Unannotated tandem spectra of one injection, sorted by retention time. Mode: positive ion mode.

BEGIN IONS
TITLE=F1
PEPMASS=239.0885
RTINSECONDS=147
134.0967 100
175.1227 75
221.1267 40
148.1123 21
84.0819 18
107.0598 14
176.1275 11
133.0769 10
119.0601 9
197.1284 9
222.1318 9
147.0906 9
176.1063 8
237.1592 8
135.0971 8
158.0966 7
106.0663 7
163.0781 6
236.9468 6
220.0310 6
131.0489 6
109.0759 5
123.0913 5
130.0856 5
136.0769 4
82.0664 4
87.0443 4
108.0633 4
118.0659 4
220.1327 4
146.0613 3
121.0764 3
149.1066 3
110.0834 3
164.1094 3
70.0663 3
END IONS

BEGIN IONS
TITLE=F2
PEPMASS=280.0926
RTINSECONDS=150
124.0869 100
108.0445 56
204.0434 56
156.0110 47
92.0498 34
213.1131 18
186.0325 16
125.0892 8
122.0710 8
205.0463 6
157.0143 5
110.0601 5
109.0475 5
125.0727 4
214.1159 4
95.0610 4
123.0777 4
93.0547 3
206.0393 3
280.0942 3
185.0802 3
120.0557 2
107.0590 2
187.0356 2
98.9757 2
END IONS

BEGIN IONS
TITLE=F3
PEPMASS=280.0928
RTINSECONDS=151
124.0867 100
204.0433 59
108.0445 58
156.0114 49
92.0499 34
213.1127 18
186.0324 17
125.0896 9
122.0710 8
205.0457 7
110.0601 6
93.0552 5
157.0145 5
109.0477 4
125.0711 4
95.0611 4
123.0790 3
206.0397 3
214.1167 3
120.0552 3
107.0596 3
280.0941 2
158.0069 2
END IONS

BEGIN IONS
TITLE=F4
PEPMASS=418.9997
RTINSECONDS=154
219.0168 100
238.9830 96
419.0025 90
201.0058 87
237.0276 80
221.0177 78
236.9838 50
182.9953 48
158.9958 42
309.0024 37
85.0286 37
290.9921 33
163.0153 32
127.0387 32
240.9815 30
177.0068 30
254.9936 28
170.9953 28
110.9753 28
145.0047 27
198.9925 26
146.9980 25
218.9727 24
273.0268 23
128.9857 22
272.9594 22
98.9750 20
165.0117 20
189.0054 19
223.0134 19
121.0043 16
137.0597 15
274.9560 15
310.9990 14
117.0104 14
266.0331 13
END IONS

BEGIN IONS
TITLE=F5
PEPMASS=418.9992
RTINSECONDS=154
219.0172 100
419.0027 88
238.9830 82
201.0051 81
237.0263 79
221.0177 74
236.9828 55
182.9952 49
163.0150 40
158.9968 40
145.0055 38
85.0288 36
240.9808 34
309.0054 33
127.0390 32
218.9728 30
110.9756 25
177.0061 25
254.9930 25
290.9917 24
165.0111 22
170.9953 21
189.0066 21
146.9981 19
128.9853 18
223.0150 18
273.0261 17
272.9598 17
117.0104 16
198.9921 15
98.9752 15
109.0288 15
292.9876 15
274.9573 14
121.0041 14
146.9520 14
END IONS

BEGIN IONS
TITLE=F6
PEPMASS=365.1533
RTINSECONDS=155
363.1606 100
365.1559 88
216.0868 38
305.1564 34
347.1659 19
86.0969 8
251.0798 7
277.0949 6
207.0544 6
321.1218 6
306.1607 5
182.9809 5
157.1320 5
147.0023 5
136.0768 5
217.0925 5
110.0716 4
84.0813 4
130.0869 4
145.0045 4
100.0750 4
70.0656 4
164.1077 4
243.1449 4
231.1076 3
239.1496 3
203.1045 3
246.0785 3
181.0357 3
323.2314 3
163.0147 3
211.1237 3
349.1609 3
162.1028 3
182.0815 3
177.0565 2
END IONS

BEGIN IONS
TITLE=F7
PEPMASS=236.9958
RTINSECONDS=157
110.9752 100
128.9860 88
146.9973 67
129.0099 28
145.0039 24
74.9308 21
98.9756 20
165.0053 20
148.1111 19
81.0345 15
197.0923 15
116.9865 14
131.0068 12
164.9639 11
76.9283 10
95.0491 10
136.0758 10
110.0351 10
109.0754 9
97.0297 9
94.0409 9
146.9518 9
201.0097 9
107.0716 7
161.0124 7
163.0136 7
182.9969 7
158.9964 7
133.0753 7
133.0045 6
194.1145 6
93.0714 6
136.1124 6
126.0560 6
127.0404 6
225.0880 6
END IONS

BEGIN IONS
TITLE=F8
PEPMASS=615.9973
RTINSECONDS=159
337.1035 100
163.0148 47
309.0021 28
236.9796 24
198.9912 21
226.9924 20
127.0385 19
338.1066 17
326.9741 17
227.9908 16
145.0057 16
472.9400 15
290.9941 15
301.0708 14
165.0118 13
318.0014 13
219.0148 12
200.9929 12
344.9787 11
470.9442 11
362.9459 10
452.9770 9
328.9690 9
272.9592 9
346.9769 9
218.9743 9
454.9753 8
317.0014 8
327.9808 8
121.0050 8
416.9929 8
490.9508 8
228.9893 7
218.0079 7
117.0094 7
274.9562 7
END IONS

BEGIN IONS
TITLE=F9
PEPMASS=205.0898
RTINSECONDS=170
163.0274 100
181.0374 55
121.0654 53
145.0173 52
161.0642 51
139.0507 45
119.0006 44
107.0491 44
100.9910 42
187.0076 35
189.0424 33
126.0438 27
137.0107 25
151.0056 19
120.0803 18
187.0289 18
103.0527 16
183.0764 15
195.0294 15
148.0566 14
113.0364 14
177.0233 14
169.0159 14
132.9960 13
149.1020 11
151.0295 11
98.9733 10
178.0852 9
161.0159 9
93.0697 8
105.0441 8
130.0668 8
205.0910 8
84.9595 8
203.0017 7
97.9692 7
END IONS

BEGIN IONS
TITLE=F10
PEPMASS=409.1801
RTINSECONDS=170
407.1863 100
349.1818 31
409.1837 24
241.0378 22
223.0263 17
205.0163 9
259.0836 8
350.1859 4
259.0478 3
136.0746 3
207.0516 3
277.0943 3
116.0712 3
84.0806 3
129.1027 3
391.1922 3
110.0699 2
END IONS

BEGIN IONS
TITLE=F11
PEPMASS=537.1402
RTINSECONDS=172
241.0369 100
223.0262 64
371.0784 32
389.0882 24
205.0166 22
259.0473 16
191.0692 14
242.0406 10
224.0302 8
372.0813 6
377.2534 6
390.0912 5
337.1035 5
496.3239 3
248.1280 3
181.0490 3
206.0184 3
129.1379 2
112.1115 2
239.1495 2
187.0052 2
260.0514 2
283.1486 2
END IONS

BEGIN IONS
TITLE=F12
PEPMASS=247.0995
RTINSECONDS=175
207.0524 100
163.0269 93
126.0436 63
181.0372 60
145.0164 60
139.0513 58
225.0878 55
189.0416 40
100.9910 39
223.0281 36
119.0007 35
233.0682 32
203.0752 28
113.0371 23
241.0349 23
137.0110 23
166.0562 22
125.0359 21
190.0647 21
143.0014 21
147.0477 21
135.0478 17
121.1008 17
181.0612 16
104.0303 15
187.0277 15
86.0971 15
232.1178 15
209.0399 15
110.9754 14
144.0439 14
117.0381 14
205.0161 14
152.0594 13
121.0634 12
98.9753 12
END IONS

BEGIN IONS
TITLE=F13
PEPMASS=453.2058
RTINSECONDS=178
451.2117 100
453.2068 70
206.1161 31
393.2057 18
441.2351 13
236.1261 8
120.0802 5
310.2090 5
107.0491 4
147.0425 3
123.0433 3
394.2099 3
165.0532 3
279.1675 3
204.1003 2
277.1012 2
END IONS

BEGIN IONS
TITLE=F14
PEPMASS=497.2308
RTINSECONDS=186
495.2363 100
497.2319 40
437.2306 14
438.2366 2
249.1147 2
END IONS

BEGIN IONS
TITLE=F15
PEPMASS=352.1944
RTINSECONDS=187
150.0902 100
122.0954 63
352.1957 40
132.0800 29
192.1118 13
178.0850 12
151.0931 11
265.1537 11
124.0744 9
146.0589 7
237.1582 7
177.1009 7
164.0696 6
114.1022 5
143.0941 5
84.0805 5
165.1015 5
207.1479 5
274.1519 4
192.0647 4
307.1748 4
193.0994 4
256.0450 4
190.0861 4
263.1005 4
180.0999 4
277.1142 4
123.0974 4
350.2004 4
144.0794 4
175.1180 4
120.0796 4
204.0995 4
169.1317 4
148.0745 3
216.1168 3
END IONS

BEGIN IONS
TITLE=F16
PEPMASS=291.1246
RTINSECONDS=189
291.1243 100
269.1125 73
207.0520 64
139.0504 58
161.0635 57
251.0776 55
163.0262 50
247.0992 39
233.0669 36
277.0925 34
225.0859 32
181.0365 30
126.0434 29
148.0560 26
189.0428 25
145.0160 23
152.0584 17
160.0561 16
203.0726 15
166.0549 15
147.0482 14
100.9909 12
174.0722 12
119.0010 11
123.0427 10
188.0684 9
238.0946 9
181.0605 9
135.0477 8
183.0766 8
69.0338 8
153.0481 8
138.0432 7
182.0679 7
248.1044 7
137.0104 6
END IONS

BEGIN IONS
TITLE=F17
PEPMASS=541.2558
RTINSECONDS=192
539.2614 100
541.2574 40
481.2561 10
END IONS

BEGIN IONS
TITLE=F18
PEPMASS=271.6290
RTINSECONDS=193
207.0520 100
251.0766 75
161.0640 61
163.0260 60
233.0673 59
249.1153 41
181.0363 39
189.0414 35
145.0154 35
183.0756 27
139.0503 26
227.0998 26
205.0890 24
134.0826 19
118.9997 18
100.9892 18
174.0687 17
225.0625 16
196.0836 15
126.0428 15
148.0545 12
193.0632 9
105.0703 9
137.0125 9
218.0966 9
123.0439 9
252.0793 8
107.0732 8
124.0738 8
259.0825 7
161.0092 7
91.0535 7
113.0345 6
130.0610 6
137.0574 6
207.0226 6
END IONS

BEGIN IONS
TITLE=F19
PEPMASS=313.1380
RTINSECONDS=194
313.1379 100
291.1255 54
161.0635 47
207.0517 43
251.0771 41
233.0677 30
277.0924 27
163.0265 26
139.0507 25
269.1120 25
149.0580 21
189.0410 19
181.0368 17
160.0563 16
183.0762 16
145.0162 13
148.0553 13
225.0856 12
174.0713 12
166.0554 10
247.0985 10
238.0942 10
126.0429 10
260.1053 9
225.0629 9
105.0328 9
152.0578 9
203.0744 7
182.0690 7
188.0690 6
147.0474 6
100.9902 6
153.0488 5
181.0576 5
216.0804 5
118.9994 5
END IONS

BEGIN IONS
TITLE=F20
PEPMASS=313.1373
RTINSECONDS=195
313.1377 100
291.1245 50
161.0636 50
207.0515 45
251.0769 43
139.0504 29
149.0580 28
233.0673 28
277.0927 28
163.0259 27
269.1118 24
181.0363 20
189.0412 20
148.0557 19
160.0548 17
145.0155 16
126.0431 12
247.0996 12
105.0329 11
166.0555 11
238.0940 11
225.0856 10
260.1069 10
183.0746 10
174.0703 9
203.0728 9
152.0583 9
188.0690 9
182.0681 9
225.0622 8
147.0474 8
100.9907 7
119.0002 7
216.0799 7
252.0798 4
69.0345 4
END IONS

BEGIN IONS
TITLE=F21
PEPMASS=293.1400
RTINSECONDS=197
293.1402 100
251.0775 84
207.0517 80
233.0667 55
277.0928 50
161.0636 50
163.0261 49
271.1271 47
189.0415 35
181.0359 28
183.0763 23
145.0160 23
249.1148 21
196.0843 20
174.0703 17
225.0612 17
139.0505 16
218.0966 15
205.0891 15
227.1018 14
119.0002 11
100.9898 10
148.0557 8
252.0804 8
149.0576 7
278.0966 7
208.0552 7
84.0811 6
137.0106 6
152.0576 6
126.0436 6
240.1094 6
102.0903 5
131.0473 5
259.0829 5
161.0099 4
END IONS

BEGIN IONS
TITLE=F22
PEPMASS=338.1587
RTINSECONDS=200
120.0801 100
335.6521 84
161.0633 39
207.0519 33
336.1520 33
251.0773 33
86.0964 26
233.0673 22
163.0265 20
277.0917 18
335.1513 15
181.0371 13
189.0407 13
252.0810 13
338.1597 12
139.0514 12
145.0148 12
208.0573 11
99.0440 11
193.0625 11
239.1727 11
223.1062 10
160.0564 10
121.0822 10
314.1401 10
152.0656 10
221.1635 10
321.2152 10
148.0560 9
320.1847 9
180.0659 9
183.0776 9
313.1387 9
182.0665 9
174.0668 9
278.0957 9
END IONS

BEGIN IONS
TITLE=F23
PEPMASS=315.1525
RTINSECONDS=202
315.1529 100
251.0765 52
207.0514 44
277.0914 38
233.0665 37
293.1395 36
149.0582 29
163.0258 25
161.0631 23
189.0413 18
174.0708 17
196.0837 16
181.0362 16
183.0759 13
271.1270 13
145.0151 12
225.0618 11
218.0967 10
105.0329 10
240.1094 10
205.0882 10
139.0509 8
227.1018 7
249.1144 7
252.0801 5
303.1085 5
295.1053 5
234.0689 4
100.9901 4
152.0589 4
262.1227 4
208.0548 4
119.0005 4
259.0818 4
148.0548 3
278.0952 3
END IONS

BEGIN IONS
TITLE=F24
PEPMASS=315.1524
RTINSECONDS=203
149.0581 100
315.1530 50
105.0325 33
251.0763 32
207.0515 27
233.0667 25
277.0914 23
161.0628 18
163.0260 18
188.1620 15
293.1387 14
181.0374 12
189.0408 12
124.0741 10
270.2032 10
150.0909 10
183.0768 10
150.0607 9
252.1930 9
245.0674 9
174.0700 8
225.0619 8
196.0845 8
205.0903 8
218.0966 7
271.1278 7
139.0509 7
145.0135 6
241.0914 5
174.1835 5
154.0847 5
240.1095 5
227.1007 5
208.0539 5
100.9904 5
136.0736 4
END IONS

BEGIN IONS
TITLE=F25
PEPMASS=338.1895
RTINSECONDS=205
164.0687 100
136.0742 34
182.0789 19
124.0745 17
251.0765 16
207.0516 15
277.0924 14
233.0663 12
165.0719 12
315.1527 12
154.0846 9
161.0631 7
89.0592 7
189.0416 6
183.0784 6
163.0259 6
196.0837 6
218.0963 6
321.1181 6
181.0363 5
240.1097 4
87.0435 4
133.0848 3
205.0879 3
293.1404 3
174.0703 3
145.0160 3
137.0770 3
225.0610 3
152.0665 3
249.1148 3
180.0630 2
227.1006 2
303.1093 2
278.0962 2
139.0515 2
END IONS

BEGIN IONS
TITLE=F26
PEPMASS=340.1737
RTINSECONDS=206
164.0686 100
165.0718 65
136.0742 43
337.6673 37
251.0768 22
137.0771 21
124.0741 21
182.0789 17
207.0516 17
183.0805 17
233.0670 15
340.1720 15
338.1673 14
277.0920 11
163.0251 9
189.0411 8
278.0962 7
181.0370 7
89.0592 7
337.1674 7
252.0798 7
125.0779 6
161.0627 6
196.0827 6
133.0852 6
321.1157 5
166.0732 5
154.0863 5
139.0504 4
208.0546 4
174.0698 4
322.1228 4
145.0155 4
218.0967 4
193.0631 4
163.0739 4
END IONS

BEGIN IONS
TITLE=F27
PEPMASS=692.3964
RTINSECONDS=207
359.1528 100
133.0843 21
360.1559 12
89.0595 11
675.3714 9
182.0790 9
177.1096 8
155.0685 8
393.1280 6
692.3996 4
111.0429 4
87.0444 3
676.3731 3
204.0605 3
454.2210 3
99.0436 3
131.0685 2
353.1894 2
164.0668 2
305.1514 2
END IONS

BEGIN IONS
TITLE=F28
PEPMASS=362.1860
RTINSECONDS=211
206.1149 100
362.1866 87
359.6791 56
235.1406 39
251.0765 31
89.0592 30
360.1785 28
133.0844 25
207.0497 25
207.1167 18
233.0658 18
277.0915 17
218.1136 16
359.1777 16
185.0692 15
166.0846 15
360.3045 15
300.1577 15
177.1103 13
180.0993 13
337.6664 12
189.0421 11
263.0800 10
192.0988 10
105.0327 9
245.0711 9
163.0262 9
163.0724 8
338.1675 8
240.1088 7
174.0686 7
181.0364 7
137.0579 7
278.0927 7
328.1536 6
146.0945 6
END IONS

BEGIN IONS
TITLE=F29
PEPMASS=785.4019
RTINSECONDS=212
785.4022 100
133.0840 1
END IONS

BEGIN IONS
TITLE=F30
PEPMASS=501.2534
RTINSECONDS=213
498.2443 100
498.7461 70
501.2526 59
499.2470 27
476.2314 12
499.7482 7
476.7332 7
89.0591 6
349.1775 6
133.0839 6
393.2040 5
305.1522 5
261.1269 5
251.0762 4
277.0920 4
477.2323 4
217.1014 4
233.0657 4
207.0508 3
437.2273 3
173.0759 3
454.2184 3
321.1172 2
155.0681 2
111.0429 2
END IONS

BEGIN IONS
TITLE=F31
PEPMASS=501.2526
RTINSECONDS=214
498.2438 100
498.7455 66
501.2520 64
499.2462 28
476.2309 12
89.0591 9
393.2031 8
133.0843 8
349.1772 7
499.7481 7
476.7326 7
305.1517 6
261.1266 6
277.0909 6
437.2286 6
251.0765 5
217.1010 5
207.0513 4
477.2295 4
233.0670 3
155.0676 3
111.0428 3
321.1184 3
173.0754 3
177.1095 3
87.0433 2
199.0933 2
454.2183 2
481.2556 2
END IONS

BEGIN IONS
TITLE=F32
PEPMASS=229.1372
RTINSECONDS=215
229.1372 100
124.0728 26
210.0411 25
138.0891 19
185.0675 18
167.0573 15
192.0284 12
162.1113 11
110.0584 11
91.0525 9
85.0297 8
109.1011 8
206.0698 7
96.0795 6
149.0537 6
175.0353 5
185.0919 5
117.0652 5
190.0605 5
181.0542 5
93.0698 5
211.0436 5
222.0008 5
95.0818 5
197.0650 5
213.0733 4
123.1137 4
139.0499 4
136.0760 4
227.1518 4
114.0524 4
220.0239 4
107.0851 4
212.0508 4
107.0462 4
END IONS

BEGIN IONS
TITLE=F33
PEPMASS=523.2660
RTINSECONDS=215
520.2559 100
523.2643 66
520.7576 64
521.2582 27
498.2437 11
133.0840 7
521.7602 7
89.0591 7
498.7455 6
393.2025 5
349.1771 5
305.1516 4
261.1263 4
217.1010 4
277.0909 4
437.2286 3
251.0757 3
233.0658 2
173.0756 2
111.0431 2
476.2305 2
499.2462 2
207.0502 2
321.1165 2
155.0674 2
END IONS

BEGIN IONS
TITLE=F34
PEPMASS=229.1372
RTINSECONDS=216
229.1376 100
124.0732 85
210.0400 60
110.0594 26
192.0293 23
138.0883 19
167.0613 16
105.0678 14
93.0695 13
175.0365 13
96.0787 12
125.0780 12
95.0841 12
107.0841 12
162.1073 11
105.0406 11
147.1164 11
213.0758 10
79.0542 10
109.0982 10
190.0567 10
139.0928 10
121.0973 10
97.0642 9
191.0486 8
106.0643 8
136.0746 8
222.0033 8
81.0580 8
185.0666 8
174.0226 8
81.0695 8
211.0453 8
198.0417 7
212.0199 7
206.0747 7
END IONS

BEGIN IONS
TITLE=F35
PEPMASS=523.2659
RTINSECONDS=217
520.2557 100
523.2642 79
520.7575 65
521.2585 27
133.0840 10
89.0590 10
498.2424 10
393.2029 9
349.1767 7
521.7598 7
437.2287 6
498.7439 6
305.1515 6
261.1263 5
277.0910 5
217.1008 5
251.0752 4
155.0679 3
111.0426 3
481.2531 3
87.0435 3
177.1094 3
207.0511 3
233.0665 3
173.0752 3
321.1176 2
243.1179 2
199.0933 2
499.2463 2
END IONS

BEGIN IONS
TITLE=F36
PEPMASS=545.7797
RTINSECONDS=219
542.7693 100
545.7781 69
542.2678 45
543.2704 43
543.7722 15
133.0838 14
89.0589 13
393.2022 11
437.2275 9
349.1769 8
544.2685 8
520.7564 8
261.1260 8
305.1510 8
217.1003 6
520.2554 6
521.2535 5
481.2530 5
111.0426 4
337.0980 4
177.1089 4
155.0678 4
173.0752 3
251.0755 3
277.0918 3
87.0432 3
243.1185 3
233.0676 3
207.0506 3
287.1426 3
137.0579 2
321.1160 2
199.0924 2
END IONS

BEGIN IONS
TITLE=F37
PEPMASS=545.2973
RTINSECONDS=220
542.2673 100
542.7689 64
543.2704 28
133.0835 22
89.0587 18
520.2555 8
393.2018 8
543.7709 7
437.2272 7
177.1087 7
155.0677 7
349.1760 6
111.0422 5
305.1511 5
261.1253 5
520.7559 5
87.0432 5
217.1001 4
337.0983 4
199.0928 4
481.2514 4
137.0572 4
277.0903 4
251.0753 4
243.1174 4
181.0452 3
287.1432 3
233.0672 3
521.2531 3
95.0477 3
195.1188 2
113.0578 2
173.0757 2
331.1688 2
321.1168 2
99.0425 2
END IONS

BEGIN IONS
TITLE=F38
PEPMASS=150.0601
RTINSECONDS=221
105.0334 100
95.0478 25
77.0382 22
106.0369 8
96.0509 2
150.0607 2
END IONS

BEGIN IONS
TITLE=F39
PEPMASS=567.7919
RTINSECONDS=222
564.7813 100
567.7899 78
564.2797 52
565.2823 43
133.0835 16
89.0587 14
565.7830 14
393.2016 11
437.2265 10
566.2791 9
349.1761 8
305.1509 7
261.1255 7
542.7686 6
481.2526 6
217.1002 5
177.1088 5
542.2674 5
155.0673 4
87.0432 4
111.0425 3
277.0905 3
243.1172 3
199.0921 3
543.2692 3
173.0755 3
251.0755 2
287.1432 2
137.0569 2
525.2778 2
394.2043 2
438.2310 2
END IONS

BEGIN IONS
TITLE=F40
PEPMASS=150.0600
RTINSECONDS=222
105.0333 100
95.0478 26
77.0382 22
106.0362 9
96.0512 3
END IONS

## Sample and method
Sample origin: Homo sapiens
Mass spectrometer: impact
Material: feces
Extract: methanol-water (1:1)
Method: C18 reverse phase, positive ESI, Bruker Maxis Impact
Clinical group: healthy
Study: SEED Grants - - Fecal
Keywords: GNPS, SEED Grants, Metabolomics, Fecal
Repository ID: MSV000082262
